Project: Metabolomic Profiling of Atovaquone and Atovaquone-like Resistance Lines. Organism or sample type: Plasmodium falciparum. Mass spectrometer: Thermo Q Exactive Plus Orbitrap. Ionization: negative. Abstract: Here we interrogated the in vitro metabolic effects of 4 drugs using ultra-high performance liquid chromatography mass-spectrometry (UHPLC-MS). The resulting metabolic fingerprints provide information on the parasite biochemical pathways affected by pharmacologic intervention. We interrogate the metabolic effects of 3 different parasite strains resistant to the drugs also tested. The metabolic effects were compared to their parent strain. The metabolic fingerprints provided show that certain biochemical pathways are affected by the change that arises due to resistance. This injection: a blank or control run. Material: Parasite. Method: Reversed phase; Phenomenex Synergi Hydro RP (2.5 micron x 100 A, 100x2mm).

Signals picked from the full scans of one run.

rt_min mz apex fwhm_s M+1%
8.95 263.012 1.5e5 145 -
8.95 141.000 9.6e4 14 -
8.95 224.127 5.8e4 19 -
8.96 222.999 5.8e4 45 -
9.02 110.976 4.1e5 7 -
9.04 141.034 9.8e4 15 -
9.06 222.098 1.4e5 202 -
9.09 127.040 2.3e5 9 -
9.09 262.166 1.7e5 44 -
9.09 145.050 1.5e5 44 -
9.09 196.092 1.3e5 44 -
9.09 205.127 6.5e4 42 -
9.10 140.986 6.7e4 2 -
9.11 169.017 6.2e4 49 -
9.12 136.991 6.5e4 9 -
9.12 186.150 5.8e4 48 -
9.14 87.009 2.7e5 43 -
9.14 157.048 2.2e5 44 -
9.14 169.012 1.2e5 45 -
9.15 207.025 1.6e5 45 -
9.15 173.045 1.1e5 18 -
9.15 140.999 7.8e4 6 -
9.16 141.055 9.1e4 8 -
9.19 197.043 1.5e5 12 -
9.21 159.122 2.4e5 46 -
9.22 127.040 9.4e4 4 -
9.22 201.008 6.6e4 46 -
9.25 317.101 1.6e5 7 -
9.25 141.055 8.6e4 3 -
9.25 142.996 6.9e4 45 -
9.26 141.034 9.4e4 18 -
9.27 147.047 1.4e5 44 -
9.27 141.000 8.5e4 15 -
9.33 141.055 8.4e4 5 -
9.35 131.944 6.8e4 43 -
9.36 100.040 2.5e5 94 -
9.36 143.032 1.7e5 44 -
9.36 141.055 8.9e4 4 -
9.36 176.984 8.8e4 133 -
9.36 127.040 8.4e4 13 -
9.37 115.076 1.1e5 400 -
9.38 141.000 9.0e4 12 -
9.39 140.987 6.2e4 14 -
9.44 141.055 9.4e4 7 -
9.44 146.998 5.9e4 126 -
9.44 189.980 5.9e4 61 -
9.45 141.034 7.6e4 7 -
9.47 85.029 1.6e5 46 -
9.47 104.021 6.5e4 42 -
9.48 174.992 4.0e5 135 -
9.48 189.008 3.6e5 160 7
9.48 100.934 3.5e5 45 -
9.49 166.994 1.6e5 30 -
9.49 105.017 1.3e5 42 -
9.49 141.028 6.7e4 7 -
9.50 138.988 5.8e4 42 -
9.60 204.124 2.4e5 5 -
9.71 161.046 6.3e4 11 -
9.74 204.124 2.0e5 3 -
9.82 204.124 1.9e5 6 -
9.95 145.051 3.4e5 11 7
10.16 152.986 6.5e4 9 -
10.23 373.174 8.5e4 58 -
10.24 527.338 7.7e4 49 -
10.25 268.189 9.4e4 54 14
10.25 215.179 7.0e4 51 -
10.25 260.187 6.3e4 56 -
10.26 312.179 5.9e4 52 -
10.32 204.124 1.5e5 3 -
10.32 364.172 6.1e4 65 -
10.33 133.051 1.3e5 16 -
10.36 336.177 8.6e4 59 -
10.37 340.211 1.1e5 56 -
10.37 344.176 6.8e4 51 -
10.38 282.169 2.0e5 66 -
10.40 204.124 1.6e5 12 -
10.41 429.370 1.9e5 42 -
10.42 378.188 3.2e5 60 18
10.42 297.188 3.0e5 57 7
10.42 451.352 1.4e5 47 -
10.42 298.164 1.4e5 63 -
10.44 330.160 6.0e4 59 -
10.45 306.229 1.9e5 52 -
10.48 274.203 3.6e5 55 -
10.48 216.188 1.4e5 50 -
10.48 277.202 8.3e4 52 -
10.49 533.355 6.3e4 44 -
10.52 275.203 1.4e5 52 -
10.59 366.178 6.2e4 56 -
10.61 204.124 1.5e5 7 -
10.61 141.055 9.4e4 28 -
10.62 255.010 2.1e5 7 8
10.68 244.192 8.5e4 31 -
10.68 203.073 5.9e4 70 -
10.73 171.066 1.1e5 17 -
10.75 141.055 1.1e5 6 -
10.81 171.066 1.4e5 5 -
10.81 161.045 7.4e4 8 -
10.83 200.166 3.5e5 52 -
10.84 216.160 1.5e5 33 14
10.84 141.055 1.2e5 2 -
10.87 201.077 6.3e4 19 -
10.91 141.055 1.5e5 4 -
10.92 199.059 3.7e5 20 8
10.93 118.059 7.0e4 19 -
10.95 219.087 2.7e5 18 -
10.96 352.159 2.4e5 31 17
11.01 141.055 1.6e5 7 -
11.01 187.061 1.1e5 21 -
11.04 131.071 1.3e5 31 -
11.04 131.035 9.2e4 21 -
11.05 127.040 2.8e5 7 -
11.05 177.077 2.0e5 24 -
11.05 127.076 1.8e5 8 -
11.05 151.088 6.8e4 8 -
11.05 253.069 6.7e4 6 -
11.08 145.051 4.1e5 11 7
11.08 159.939 1.1e5 96 -
11.08 390.286 8.2e4 131 -
11.08 215.179 6.3e4 24 -
11.11 451.352 1.0e5 13 -
11.12 160.936 4.1e5 93 -
11.12 116.921 8.1e4 37 -
11.12 132.924 7.0e4 61 -
11.12 131.944 6.7e4 24 -
11.13 211.038 2.8e5 7 9
11.13 429.370 1.9e5 16 23
11.14 136.077 1.5e5 7 -
11.17 113.061 9.9e4 107 -
11.18 116.035 1.4e5 31 -
11.18 143.035 1.4e5 13 -
11.18 294.255 1.0e5 6 -
11.18 290.217 1.0e5 24 -
11.18 276.218 8.3e4 8 -
11.18 444.381 6.7e4 21 -
11.21 360.240 1.3e5 5 -
11.21 275.203 1.2e5 31 -
11.21 265.169 8.6e4 29 -
11.21 299.234 7.4e4 6 -
11.21 147.030 7.1e4 5 -
11.21 284.260 6.5e4 7 -
11.21 299.270 5.8e4 4 -
11.21 192.103 5.8e4 5 -
11.22 345.276 3.6e5 141 25
11.22 285.255 3.1e5 6 19
11.22 359.292 2.9e5 6 20
11.22 199.023 2.2e5 6 -
11.22 342.229 1.9e5 6 16
11.22 357.240 1.9e5 5 21
11.22 196.134 1.4e5 5 -
11.22 303.229 1.3e5 5 -
11.22 330.229 1.3e5 7 18
11.22 290.198 1.2e5 7 -
11.22 287.198 1.2e5 6 -
11.22 275.198 1.1e5 33 -
11.22 243.171 1.0e5 6 -
11.22 185.007 9.9e4 5 -
11.22 359.256 9.3e4 7 -
11.22 327.229 8.5e4 5 -
11.22 282.208 8.2e4 7 -
11.22 240.161 7.8e4 7 -
11.22 328.250 6.9e4 6 -
11.22 300.218 6.8e4 7 -
11.22 297.218 6.5e4 5 -
11.22 284.223 6.1e4 7 -
11.23 344.281 2.8e5 8 -
11.23 344.245 2.2e5 8 16
11.23 354.138 1.9e5 6 11
11.23 299.198 8.0e4 5 -
11.23 207.150 7.7e4 5 -
11.23 221.004 7.3e4 5 -
11.23 313.214 7.0e4 7 -
11.23 345.240 5.8e4 5 -
11.24 321.232 9.0e4 39 -
11.24 331.261 7.9e4 21 -
11.24 499.448 7.1e4 8 -
11.24 328.122 6.7e4 5 -
11.24 260.993 6.0e4 5 -
11.25 368.154 1.6e5 19 -
11.25 214.988 1.2e5 7 -
11.25 388.271 9.0e4 26 -
11.26 204.124 2.6e5 37 -
11.27 220.996 3.7e5 14 8
11.27 454.174 2.4e5 13 17
11.27 211.059 1.3e5 8 -
11.27 316.979 1.3e5 18 -
11.27 416.981 9.5e4 9 -
11.27 166.087 6.2e4 28 -
11.28 201.026 4.2e5 15 6
11.28 261.029 4.0e5 18 -
11.28 343.033 1.2e5 21 -
11.28 358.155 1.2e5 10 -
11.28 360.977 1.1e5 9 -
11.28 287.045 9.4e4 5 -
11.28 192.959 9.2e4 19 -
11.28 340.995 7.9e4 19 -
11.28 254.959 7.6e4 19 -
11.28 188.972 7.2e4 13 -
11.28 189.980 6.8e4 11 -
11.28 530.160 6.5e4 9 -
11.28 498.984 6.4e4 10 -
11.28 334.978 6.3e4 8 -
11.29 456.996 1.5e5 9 -
11.29 247.014 1.2e5 15 -
11.29 283.029 6.8e4 16 -
11.29 238.969 6.2e4 13 -
11.29 232.975 6.1e4 25 -
11.30 403.024 1.8e5 16 14
11.30 366.994 9.7e4 18 -
11.30 527.338 8.6e4 10 28
11.31 219.977 7.4e4 19 -
11.31 390.144 6.4e4 11 -
11.35 231.019 2.6e5 30 -
11.35 400.202 1.6e5 19 20
11.35 313.022 1.4e5 22 -
11.35 482.205 8.2e4 20 -
11.36 241.069 8.8e4 7 -
11.37 248.114 6.1e4 35 -
11.38 217.039 6.0e4 72 -
11.43 218.103 6.1e4 46 -
11.44 229.057 6.3e4 137 -
11.46 219.087 2.5e5 5 11
11.47 263.007 2.5e5 46 -
11.47 262.130 2.4e5 30 -
11.47 265.003 1.0e5 43 -
11.47 209.059 9.9e4 33 -
11.47 289.061 8.2e4 31 -
11.47 127.040 7.1e4 2 -
11.47 345.010 6.1e4 32 -
11.48 249.027 6.4e4 35 -
11.49 277.129 6.3e4 39 -
11.50 246.038 2.2e5 61 -
11.50 409.041 1.6e5 59 -
11.50 234.106 1.3e5 33 -
11.52 219.087 2.5e5 9 -
11.52 261.134 1.7e5 29 -
11.52 291.039 8.2e4 43 -
11.53 355.069 3.3e5 52 -
11.53 301.097 1.2e5 53 -
11.53 383.100 9.6e4 50 -
11.53 237.036 7.0e4 139 -
11.62 437.072 6.6e4 55 -
11.63 219.087 2.1e5 23 -
11.67 216.161 2.8e5 76 13
11.67 280.159 1.0e5 22 -
11.67 357.313 6.6e4 33 -
11.68 232.119 3.2e5 162 12
11.68 205.072 9.3e4 128 -
11.68 252.055 7.1e4 66 -
11.71 189.077 1.6e5 16 -
11.72 127.040 6.8e4 16 -
11.77 127.040 6.8e4 4 -
11.79 246.135 2.9e5 124 -
11.87 417.334 9.5e4 26 27
11.89 265.031 8.0e4 30 -
11.89 259.014 7.1e4 34 -
11.89 304.157 6.1e4 27 31
11.89 119.032 5.9e4 73 -
11.90 286.239 1.1e5 30 -
11.92 131.071 3.4e5 29 7
11.92 211.059 1.4e5 34 -
11.94 356.262 6.4e4 43 -
11.96 174.077 8.7e4 19 -
11.98 263.150 7.8e4 119 -
11.99 115.004 3.5e5 12 -
11.99 151.061 2.1e5 6 -
12.00 352.159 1.6e5 46 -
12.03 317.245 9.8e4 72 -
12.04 151.061 2.0e5 4 -
12.06 224.127 1.5e5 39 -
12.06 179.092 5.9e4 42 -
12.08 204.124 2.9e5 148 -
12.08 279.083 2.8e5 59 12
12.08 194.095 2.8e5 64 -
12.08 151.061 2.2e5 6 -
12.08 204.121 1.4e5 40 -
12.08 202.126 1.4e5 46 -
12.08 223.145 1.2e5 50 -
12.08 184.115 1.2e5 40 -
12.08 183.033 1.0e5 61 -
12.08 196.092 1.0e5 59 -
12.08 261.146 6.6e4 36 -
12.08 262.147 6.5e4 42 -
12.08 230.195 6.0e4 53 -
12.12 157.051 2.7e5 8 -
12.13 361.086 5.8e4 53 -
12.14 161.045 1.3e5 7 -
12.15 307.114 6.7e4 55 -
12.16 159.030 8.1e4 14 -
12.16 153.016 7.9e4 43 -
12.17 157.051 2.7e5 7 -
12.17 333.055 1.4e5 125 -
12.17 149.043 6.3e4 56 -
12.23 161.046 2.7e5 9 -
12.23 209.041 7.5e4 25 -
12.23 203.073 7.1e4 47 -
12.23 141.053 6.8e4 37 -
12.24 155.033 2.9e5 140 -
12.24 161.082 1.8e5 22 -
12.24 213.125 8.0e4 32 -
12.25 147.047 1.4e5 65 -
12.27 282.169 1.6e5 27 -
12.29 147.030 2.9e5 13 -
12.29 362.249 5.9e4 13 -
12.33 272.223 2.0e5 25 18
12.35 191.073 1.8e5 33 -
12.35 235.119 1.7e5 150 -
12.35 138.056 1.0e5 10 -
12.37 318.242 5.8e4 20 -
12.39 303.229 3.2e5 19 -
12.39 217.108 2.1e5 136 -
12.39 151.040 1.4e5 9 -
12.41 227.177 7.9e4 58 -
12.42 243.208 2.2e5 19 -
12.46 357.276 3.7e5 39 -
12.46 331.260 1.0e5 21 -
12.46 281.223 7.2e4 87 -
12.47 173.129 1.5e5 136 -
12.47 119.035 1.1e5 100 -
12.47 341.245 1.1e5 39 20
12.47 188.065 1.0e5 11 -
12.50 125.061 1.2e5 11 -
12.51 343.260 1.5e5 33 21
12.55 127.040 1.4e5 14 -
12.56 133.014 3.3e5 11 -
12.56 115.004 1.1e5 11 -
12.57 173.045 2.9e5 11 -
12.57 297.255 1.1e5 37 -
12.58 282.207 2.0e5 18 -
12.58 358.279 7.5e4 39 -
12.60 227.054 1.0e5 10 -
12.60 249.036 7.5e4 8 -
12.61 167.033 2.8e5 8 -
12.61 278.194 6.2e4 52 -
12.61 243.019 5.8e4 8 -
12.62 244.192 4.2e5 31 15
12.64 275.202 9.1e4 57 -
12.64 389.302 6.6e4 54 -
12.66 186.077 1.7e5 14 -
12.66 391.057 8.7e4 7 -
12.66 315.106 8.7e4 7 -
12.67 256.119 1.3e5 13 -
12.68 161.045 1.3e5 7 -
12.68 316.140 7.7e4 12 -
12.69 174.077 1.0e5 13 -
12.70 228.124 1.5e5 14 -
12.70 290.161 1.3e5 67 -
12.70 248.114 7.4e4 30 -
12.71 202.109 4.1e5 22 -
12.71 210.150 3.7e5 17 13
12.71 157.051 1.9e5 23 -
12.71 194.119 7.8e4 49 -
12.71 292.096 6.3e4 10 -
12.71 162.903 5.9e4 5 -
12.72 245.151 8.9e4 31 -
12.72 144.067 6.7e4 17 -
12.72 271.203 6.6e4 23 -
12.75 194.043 1.2e5 10 -
12.76 112.040 2.0e5 11 -
12.76 199.059 1.7e5 22 -
12.77 131.035 2.3e5 14 -
12.77 262.130 2.1e5 27 -
12.77 113.022 8.9e4 65 -
12.77 238.085 6.8e4 18 -
12.78 324.216 1.1e5 80 -
12.78 348.203 7.5e4 26 -
12.81 309.093 6.4e4 15 -
12.82 255.121 7.7e4 15 -
12.83 189.094 1.4e5 16 -
12.83 304.213 6.4e4 18 -
12.83 251.111 6.4e4 12 -
12.85 161.045 1.4e5 5 -
12.86 364.232 6.3e4 16 -
12.88 161.045 1.7e5 2 -
12.88 241.069 6.9e4 19 -
12.89 194.989 1.7e5 11 -
12.89 340.210 9.8e4 21 -
12.90 290.197 2.6e5 28 -
12.92 320.206 1.2e5 32 -
12.92 387.287 1.1e5 73 23
12.92 256.192 6.6e4 25 -
12.93 272.223 2.4e5 21 -
12.94 173.045 3.7e5 9 -
12.94 188.093 1.5e5 15 -
12.94 359.292 1.1e5 85 22
12.94 319.209 6.1e4 28 -
12.96 127.040 8.6e4 4 -
12.97 153.056 6.4e4 11 -
12.98 211.023 6.6e4 5 -
12.98 429.333 6.1e4 34 -
12.99 143.035 8.0e4 13 -
12.99 146.054 6.0e4 14 -
13.02 387.323 2.3e5 18 23
13.02 324.185 8.6e4 14 -
13.02 404.302 6.1e4 25 -
13.03 219.124 3.5e5 61 -
13.03 286.239 3.2e5 11 20
13.03 310.200 2.7e5 18 18
13.03 174.085 1.8e5 10 -
13.03 290.214 1.7e5 16 15
